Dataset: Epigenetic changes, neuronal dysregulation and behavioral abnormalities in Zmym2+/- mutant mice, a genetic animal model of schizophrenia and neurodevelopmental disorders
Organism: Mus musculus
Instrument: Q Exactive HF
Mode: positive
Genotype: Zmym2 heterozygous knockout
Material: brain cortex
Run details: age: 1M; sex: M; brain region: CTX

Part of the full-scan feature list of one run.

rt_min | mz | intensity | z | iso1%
8.75 | 261.144 | 1.1e6 | 1 | 13
8.76 | 102.128 | 4.5e5 | 1 | 11
8.76 | 169.046 | 3.0e5 | - | -
8.76 | 196.170 | 8.8e5 | - | -
8.76 | 132.074 | 4.7e5 | - | -
8.77 | 74.097 | 2.3e6 | - | -
8.77 | 94.045 | 3.6e5 | - | -
8.77 | 128.020 | 1.7e6 | - | -
8.78 | 245.161 | 2.3e6 | - | -
8.79 | 185.984 | 2.9e6 | - | -
8.79 | 124.087 | 2.4e6 | - | -
8.79 | 100.076 | 2.2e6 | - | -
8.79 | 144.957 | 1.2e6 | - | -
8.79 | 130.050 | 5.7e5 | - | -
8.79 | 288.290 | 6.0e5 | - | -
8.79 | 316.321 | 2.4e5 | - | -
8.79 | 198.185 | 1.7e6 | - | -
8.79 | 130.069 | 7.5e5 | 1 | 9
8.79 | 200.052 | 2.4e5 | 1 | 18
8.80 | 192.062 | 5.3e5 | - | -
8.81 | 128.020 | 3.0e6 | 1 | 4
8.81 | 196.170 | 9.8e5 | - | -
8.81 | 82.537 | 9.2e5 | - | -
8.81 | 118.087 | 8.2e5 | - | -
8.81 | 94.045 | 7.9e5 | - | -
8.81 | 265.015 | 1.3e6 | 1 | 22
8.81 | 111.010 | 1.2e6 | 1 | 7
8.81 | 144.957 | 1.1e6 | 1 | 4
8.81 | 169.046 | 7.8e5 | 1 | 8
8.81 | 123.041 | 5.3e5 | - | -
8.81 | 223.989 | 5.0e5 | 1 | 25
8.81 | 242.000 | 4.6e5 | - | -
8.81 | 83.060 | 4.4e5 | - | -
8.81 | 158.027 | 4.2e5 | - | -
8.81 | 299.963 | 2.3e5 | - | -
8.82 | 94.045 | 8.2e5 | - | -
8.82 | 192.062 | 5.1e5 | 1 | 9
8.83 | 148.060 | 9.3e5 | - | -
8.83 | 267.013 | 3.9e5 | 1 | 15
8.83 | 144.982 | 4.1e5 | 1 | 7
8.83 | 82.014 | 2.3e5 | - | -
8.84 | 82.537 | 9.7e5 | - | -
8.84 | 83.060 | 2.5e5 | - | -
8.84 | 118.086 | 6.7e5 | - | -
8.84 | 102.128 | 3.5e5 | - | -
8.84 | 153.040 | 2.3e5 | - | -
8.85 | 146.118 | 1.5e6 | - | -
8.85 | 170.033 | 1.1e6 | - | -
8.85 | 82.537 | 8.4e5 | - | -
8.86 | 129.066 | 3.2e6 | - | -
8.86 | 112.006 | 1.1e6 | - | -
8.86 | 152.036 | 2.5e6 | - | -
8.86 | 192.062 | 4.3e5 | - | -
8.87 | 184.986 | 1.3e6 | - | -
8.87 | 148.060 | 9.6e5 | - | -
8.87 | 118.086 | 9.4e5 | - | -
8.88 | 158.027 | 4.8e5 | - | -
8.88 | 124.087 | 1.9e6 | - | -
8.88 | 114.066 | 1.1e6 | - | -
8.89 | 85.028 | 7.9e5 | - | -
8.89 | 133.080 | 1.2e6 | - | -
8.89 | 118.087 | 9.7e5 | - | -
8.89 | 205.121 | 6.2e5 | - | -
8.89 | 132.074 | 2.7e5 | - | -
8.90 | 100.076 | 2.1e6 | - | -
8.90 | 184.986 | 1.2e6 | - | -
8.91 | 105.110 | 1.0e6 | - | -
8.91 | 118.086 | 9.0e5 | - | -
8.91 | 90.055 | 4.0e5 | - | -
8.92 | 144.957 | 9.4e5 | - | -
8.93 | 100.076 | 2.1e6 | - | -
8.93 | 185.984 | 2.0e6 | - | -
8.93 | 262.165 | 3.2e6 | 1 | 12
8.93 | 128.020 | 1.1e6 | - | -
8.93 | 144.957 | 7.7e5 | - | -
8.93 | 147.076 | 5.7e5 | - | -
8.93 | 133.074 | 3.2e5 | - | -
8.94 | 198.185 | 1.6e6 | - | -
8.94 | 74.096 | 2.0e6 | - | -
8.94 | 148.060 | 9.5e5 | - | -
8.95 | 125.987 | 7.2e5 | - | -
8.95 | 204.119 | 2.8e5 | - | -
8.95 | 100.076 | 2.1e6 | - | -
8.96 | 74.096 | 2.2e6 | - | -
8.96 | 124.087 | 1.8e6 | - | -
8.96 | 184.986 | 9.5e5 | - | -
8.96 | 152.038 | 8.9e5 | - | -
8.96 | 170.033 | 2.1e6 | - | -
8.97 | 133.080 | 1.1e6 | - | -
8.97 | 148.061 | 9.7e5 | - | -
8.97 | 114.066 | 9.2e5 | - | -
8.97 | 153.033 | 9.1e5 | - | -
8.98 | 170.033 | 1.9e6 | - | -
8.98 | 124.087 | 1.7e6 | - | -
8.99 | 162.108 | 2.2e6 | - | -
8.99 | 148.122 | 3.1e5 | - | -
9.00 | 118.087 | 2.3e6 | - | -
9.00 | 100.076 | 2.4e6 | - | -
9.00 | 114.066 | 8.5e5 | - | -
9.01 | 118.087 | 2.7e6 | - | -
9.01 | 74.096 | 2.1e6 | - | -
9.02 | 110.009 | 1.5e6 | - | -
9.02 | 184.095 | 6.2e5 | - | -
9.02 | 102.091 | 5.3e5 | - | -
9.02 | 84.044 | 2.6e5 | - | -
9.02 | 146.114 | 6.8e5 | - | -
9.02 | 323.217 | 6.5e5 | - | -
9.02 | 87.044 | 3.1e5 | - | -
9.03 | 103.039 | 4.3e5 | - | -
9.03 | 145.170 | 3.0e5 | - | -
9.03 | 203.139 | 2.8e5 | - | -
9.03 | 161.529 | 2.6e5 | - | -
9.03 | 162.699 | 2.4e5 | - | -
9.03 | 200.069 | 8.9e5 | - | -
9.04 | 167.013 | 2.1e6 | - | -
9.05 | 100.076 | 2.1e6 | - | -
9.05 | 118.065 | 3.2e5 | - | -
9.05 | 125.987 | 3.4e6 | - | -
9.05 | 248.149 | 7.5e5 | - | -
9.06 | 231.116 | 5.7e5 | 1 | 16
9.07 | 141.066 | 4.2e5 | - | -
9.08 | 151.035 | 2.3e6 | - | -
9.09 | 84.960 | 9.2e5 | - | -
9.09 | 158.027 | 4.9e5 | - | -
9.09 | 176.011 | 7.5e5 | - | -
9.10 | 176.128 | 4.6e5 | 1 | 15
9.10 | 184.986 | 6.4e5 | - | -
9.10 | 123.056 | 2.7e5 | - | -
9.11 | 213.124 | 3.4e5 | - | -
9.11 | 185.984 | 8.8e5 | - | -
9.12 | 146.118 | 2.7e6 | - | -
9.12 | 143.082 | 2.6e6 | 1 | 6
9.12 | 74.096 | 1.9e6 | - | -
9.12 | 124.087 | 1.6e6 | - | -
9.12 | 170.033 | 7.5e5 | - | -
9.12 | 196.170 | 9.5e5 | - | -
9.13 | 100.076 | 2.1e6 | - | -
9.13 | 185.984 | 8.4e5 | - | -
9.14 | 170.033 | 5.4e5 | 1 | 6
9.14 | 156.042 | 1.5e6 | - | -
9.15 | 204.123 | 1.5e6 | - | -
9.15 | 196.170 | 9.0e5 | - | -
9.16 | 90.526 | 2.5e5 | - | -
9.17 | 140.068 | 5.2e5 | - | -
9.17 | 156.042 | 2.1e6 | 1 | 5
9.18 | 119.084 | 2.5e5 | - | -
9.19 | 151.035 | 1.1e6 | - | -
9.20 | 139.098 | 2.3e5 | - | -
9.21 | 100.076 | 2.1e6 | - | -
9.21 | 146.118 | 9.9e5 | - | -
9.21 | 84.960 | 1.3e6 | 1 | 1
9.22 | 151.035 | 9.6e5 | - | -
9.23 | 124.087 | 1.5e6 | - | -
9.24 | 100.076 | 2.1e6 | - | -
9.24 | 74.097 | 1.7e6 | - | -
9.25 | 156.042 | 6.3e5 | - | -
9.25 | 309.138 | 2.3e5 | 1 | 15
9.25 | 148.061 | 7.0e5 | - | -
9.26 | 143.997 | 5.3e5 | - | -
9.27 | 146.118 | 9.5e5 | - | -
9.27 | 114.066 | 6.6e5 | - | -
9.27 | 100.076 | 2.1e6 | - | -
9.27 | 124.087 | 1.4e6 | - | -
9.28 | 158.027 | 3.5e5 | - | -
9.28 | 185.984 | 4.2e5 | - | -
9.28 | 265.177 | 8.7e5 | - | -
9.28 | 151.035 | 7.5e5 | - | -
9.29 | 170.033 | 6.5e5 | 1 | 4
9.29 | 138.055 | 6.1e5 | - | -
9.29 | 100.076 | 2.2e6 | - | -
9.29 | 74.097 | 1.7e6 | - | -
9.31 | 104.107 | 3.1e6 | - | -
9.32 | 142.027 | 3.2e6 | - | -
9.32 | 144.982 | 3.7e5 | - | -
9.32 | 100.076 | 2.0e6 | - | -
9.32 | 143.997 | 5.0e5 | 1 | 5
9.33 | 102.128 | 2.5e5 | - | -
9.33 | 118.087 | 3.4e6 | - | -
9.34 | 138.055 | 8.6e5 | - | -
9.34 | 74.097 | 1.5e6 | - | -
9.34 | 148.061 | 6.4e5 | - | -
9.35 | 74.096 | 1.6e6 | - | -
9.35 | 175.122 | 2.3e5 | - | -
9.36 | 175.113 | 2.3e5 | - | -
9.37 | 196.170 | 9.6e5 | - | -
9.37 | 175.114 | 5.3e5 | - | -
9.37 | 100.076 | 2.2e6 | - | -
9.37 | 138.055 | 7.0e5 | - | -
9.37 | 292.198 | 4.6e5 | - | -
9.37 | 312.166 | 2.8e5 | 1 | 18
9.37 | 127.123 | 2.8e5 | 1 | 10
9.38 | 176.116 | 1.1e6 | 1 | 8
9.38 | 306.188 | 7.0e5 | 1 | 10
9.38 | 104.107 | 2.1e6 | - | -
9.38 | 130.098 | 2.3e5 | - | -
9.39 | 116.071 | 3.3e5 | - | -
9.39 | 143.997 | 3.8e5 | - | -
9.39 | 104.107 | 2.1e6 | - | -
9.39 | 176.116 | 1.1e6 | - | -
9.39 | 349.230 | 4.8e5 | 1 | 15
9.39 | 84.044 | 2.6e5 | - | -
9.41 | 118.087 | 2.7e6 | - | -
9.41 | 124.087 | 1.3e6 | - | -
9.42 | 124.087 | 1.4e6 | - | -
9.42 | 84.960 | 9.4e5 | - | -
9.42 | 143.997 | 4.3e5 | - | -
9.42 | 189.135 | 5.5e5 | 1 | 7
9.42 | 175.115 | 3.9e5 | - | -
9.42 | 134.045 | 3.4e5 | - | -
9.42 | 146.165 | 2.8e5 | - | -
9.43 | 100.076 | 2.1e6 | - | -
9.43 | 130.050 | 2.4e5 | - | -
9.43 | 144.102 | 2.9e6 | - | -
9.43 | 198.185 | 1.8e6 | - | -
9.44 | 112.087 | 3.3e5 | - | -
9.44 | 123.056 | 2.3e5 | - | -
9.45 | 144.982 | 3.7e5 | - | -
9.45 | 156.077 | 3.5e5 | - | -
9.45 | 118.087 | 2.2e6 | - | -
9.45 | 175.115 | 2.7e5 | - | -
9.46 | 175.115 | 2.5e5 | - | -
9.46 | 104.107 | 1.6e6 | - | -
9.46 | 74.096 | 1.5e6 | - | -
9.46 | 104.071 | 4.2e5 | - | -
9.46 | 164.008 | 2.4e5 | - | -
9.47 | 156.077 | 5.9e5 | - | -
9.47 | 104.071 | 4.5e5 | - | -
9.47 | 100.076 | 2.1e6 | - | -
9.47 | 112.087 | 4.6e5 | 1 | 6
9.47 | 158.027 | 4.5e5 | - | -
9.47 | 116.071 | 2.6e5 | - | -
9.48 | 148.060 | 5.6e5 | - | -
9.48 | 158.118 | 3.5e5 | - | -
9.48 | 134.045 | 3.4e5 | - | -
9.48 | 367.143 | 3.2e5 | 1 | 17
9.48 | 100.076 | 2.0e6 | - | -
9.49 | 118.087 | 2.3e6 | - | -
9.49 | 156.077 | 7.1e5 | - | -
9.49 | 146.165 | 3.0e5 | - | -
9.49 | 84.960 | 7.8e5 | - | -
9.52 | 100.076 | 2.1e6 | - | -
9.52 | 104.107 | 1.4e6 | - | -
9.52 | 124.087 | 1.2e6 | - | -
9.52 | 156.077 | 9.7e5 | - | -
9.52 | 148.060 | 5.6e5 | - | -
9.52 | 134.045 | 3.2e5 | - | -
9.52 | 184.986 | 2.9e5 | - | -
9.53 | 84.044 | 2.3e5 | - | -
9.53 | 118.086 | 2.1e6 | - | -
9.54 | 100.076 | 2.0e6 | - | -
9.54 | 158.118 | 2.8e6 | 1 | 9
9.55 | 130.086 | 4.3e5 | - | -
9.56 | 142.026 | 2.9e6 | - | -
9.56 | 189.135 | 5.4e5 | - | -
9.56 | 125.987 | 3.5e6 | - | -
9.56 | 167.013 | 2.3e6 | - | -
9.56 | 148.060 | 5.6e5 | - | -
9.57 | 124.087 | 1.2e6 | - | -
9.59 | 104.071 | 4.3e5 | - | -
9.59 | 176.116 | 3.0e5 | 1 | 8
9.59 | 156.077 | 1.6e6 | 1 | 7
9.59 | 116.071 | 2.9e5 | 1 | 7
9.59 | 86.096 | 2.7e5 | - | -
9.60 | 125.987 | 3.2e6 | - | -
9.60 | 118.086 | 2.0e6 | - | -
9.60 | 72.081 | 1.4e6 | - | -
9.60 | 89.107 | 8.4e5 | - | -
9.60 | 134.045 | 3.0e5 | - | -
9.61 | 189.135 | 2.3e6 | - | -
9.61 | 84.081 | 1.2e6 | 1 | 6
9.61 | 124.087 | 1.2e6 | - | -
9.61 | 114.066 | 6.7e5 | - | -
9.61 | 170.033 | 3.4e5 | 1 | 6
9.61 | 169.095 | 2.7e5 | - | -
9.61 | 231.065 | 2.7e5 | 1 | 7
9.62 | 118.087 | 1.9e6 | - | -
9.62 | 129.103 | 3.8e5 | - | -
9.62 | 118.065 | 2.7e5 | - | -
9.62 | 125.987 | 3.1e6 | - | -
9.63 | 84.960 | 7.3e5 | - | -
9.63 | 72.081 | 2.6e6 | 1 | 4
9.63 | 100.076 | 2.2e6 | - | -
9.63 | 89.107 | 1.5e6 | - | -
9.64 | 148.060 | 5.0e5 | - | -
9.64 | 184.986 | 2.3e5 | - | -
9.64 | 156.077 | 9.1e5 | - | -
9.64 | 203.150 | 2.4e5 | - | -
9.66 | 74.096 | 1.3e6 | - | -
9.66 | 100.076 | 2.0e6 | - | -
9.66 | 142.026 | 1.9e6 | - | -
9.66 | 118.086 | 1.7e6 | - | -
9.67 | 148.116 | 6.4e5 | - | -
9.67 | 72.081 | 2.1e6 | - | -
9.67 | 89.107 | 1.4e6 | - | -
9.67 | 124.087 | 1.1e6 | - | -
9.71 | 189.135 | 3.8e5 | - | -
9.73 | 132.077 | 3.0e6 | - | -
9.73 | 100.076 | 2.0e6 | - | -
9.73 | 176.122 | 5.6e5 | - | -
9.73 | 118.065 | 2.3e5 | - | -
9.73 | 118.087 | 1.5e6 | - | -
9.73 | 144.982 | 3.0e5 | - | -
9.74 | 124.087 | 1.1e6 | - | -
9.74 | 101.071 | 2.4e5 | - | -
9.77 | 132.077 | 2.6e6 | - | -
9.77 | 229.155 | 1.9e6 | 1 | 12
9.77 | 191.139 | 9.5e5 | 1 | 9
9.77 | 118.065 | 2.4e5 | - | -
9.77 | 125.071 | 2.3e5 | - | -
9.77 | 132.077 | 2.7e6 | - | -
9.77 | 100.076 | 2.1e6 | - | -
9.77 | 104.071 | 3.9e5 | - | -
9.79 | 132.077 | 2.2e6 | - | -
9.79 | 147.113 | 1.2e6 | - | -
9.79 | 142.026 | 1.1e6 | - | -
9.79 | 191.139 | 6.6e5 | - | -
9.79 | 144.982 | 3.0e5 | - | -
9.79 | 134.045 | 2.6e5 | - | -
9.80 | 74.096 | 1.3e6 | - | -
9.81 | 167.013 | 1.7e6 | - | -
9.81 | 118.087 | 1.3e6 | - | -
9.81 | 143.997 | 3.1e5 | - | -
9.81 | 130.086 | 2.8e5 | - | -
9.82 | 104.107 | 6.7e5 | - | -
9.82 | 146.165 | 3.5e5 | - | -
9.82 | 125.071 | 2.3e5 | - | -
9.82 | 100.076 | 2.0e6 | - | -
9.82 | 132.102 | 2.3e5 | - | -
9.83 | 144.982 | 2.9e5 | - | -
9.84 | 144.102 | 5.9e5 | 1 | 7
9.84 | 130.086 | 2.7e5 | - | -
9.84 | 125.987 | 2.4e6 | - | -
9.84 | 134.045 | 2.5e5 | - | -
9.85 | 148.060 | 4.4e5 | - | -
9.85 | 144.982 | 2.9e5 | - | -
9.85 | 74.096 | 1.2e6 | - | -
9.86 | 132.077 | 2.3e6 | - | -
9.86 | 124.087 | 1.1e6 | - | -
9.86 | 104.107 | 6.8e5 | - | -
9.86 | 126.103 | 5.6e5 | - | -
9.86 | 161.129 | 4.9e5 | - | -
9.86 | 74.096 | 1.3e6 | - | -
9.86 | 114.066 | 4.8e5 | - | -
9.86 | 125.071 | 2.4e5 | - | -
9.88 | 196.170 | 9.3e5 | - | -
9.88 | 130.086 | 2.6e5 | - | -
9.88 | 100.076 | 2.2e6 | - | -
9.88 | 118.087 | 1.3e6 | - | -
9.88 | 158.027 | 4.1e5 | - | -
9.88 | 118.065 | 2.4e5 | - | -
9.88 | 125.071 | 2.3e5 | - | -
9.89 | 104.071 | 3.7e5 | - | -
9.90 | 167.013 | 1.5e6 | - | -
9.90 | 114.066 | 5.3e5 | - | -
9.90 | 126.103 | 1.4e6 | 1 | 7
9.91 | 130.086 | 2.6e5 | - | -
9.91 | 118.065 | 2.4e5 | - | -
9.91 | 204.154 | 2.8e5 | - | -
9.92 | 126.103 | 1.3e6 | - | -
9.93 | 161.129 | 1.3e6 | 1 | 8
9.93 | 74.097 | 1.2e6 | - | -
9.93 | 124.087 | 1.1e6 | - | -
9.94 | 125.987 | 2.1e6 | - | -
9.95 | 143.997 | 2.6e5 | - | -
9.97 | 124.087 | 1.0e6 | - | -
9.97 | 118.065 | 2.3e5 | - | -
9.99 | 100.076 | 2.0e6 | - | -
10.00 | 74.096 | 1.2e6 | - | -
10.00 | 122.072 | 7.0e5 | - | -
10.01 | 174.160 | 2.6e5 | 1 | 9
10.02 | 124.087 | 1.1e6 | - | -
10.02 | 144.048 | 2.6e5 | - | -
10.02 | 203.150 | 3.1e6 | 1 | 0
10.02 | 227.114 | 2.1e6 | 1 | 9
10.02 | 122.072 | 7.8e5 | 1 | 7
10.02 | 204.154 | 2.9e5 | 1 | 4
10.02 | 124.087 | 9.7e5 | - | -
10.02 | 118.065 | 2.4e5 | - | -
10.03 | 118.086 | 1.2e6 | - | -
10.03 | 144.048 | 2.3e5 | - | -
10.04 | 74.096 | 1.2e6 | - | -
10.04 | 142.026 | 6.8e5 | - | -
10.05 | 114.067 | 5.3e5 | - | -
10.05 | 104.107 | 5.0e5 | - | -
10.05 | 104.071 | 3.9e5 | - | -
10.05 | 143.997 | 2.4e5 | - | -
10.07 | 100.076 | 2.0e6 | - | -
10.07 | 167.013 | 1.3e6 | - | -
10.08 | 132.077 | 2.3e6 | - | -
10.08 | 118.065 | 2.3e5 | - | -
10.08 | 147.113 | 4.5e5 | - | -
10.08 | 158.027 | 4.1e5 | - | -
10.09 | 125.987 | 2.0e6 | - | -
10.09 | 170.093 | 5.7e5 | - | -
10.09 | 162.113 | 5.4e5 | - | -
10.09 | 148.061 | 4.1e5 | - | -
10.09 | 100.076 | 2.1e6 | - | -
10.09 | 263.111 | 3.0e5 | - | -
10.10 | 242.133 | 9.6e5 | 1 | 4
10.10 | 110.071 | 4.5e5 | 1 | 6
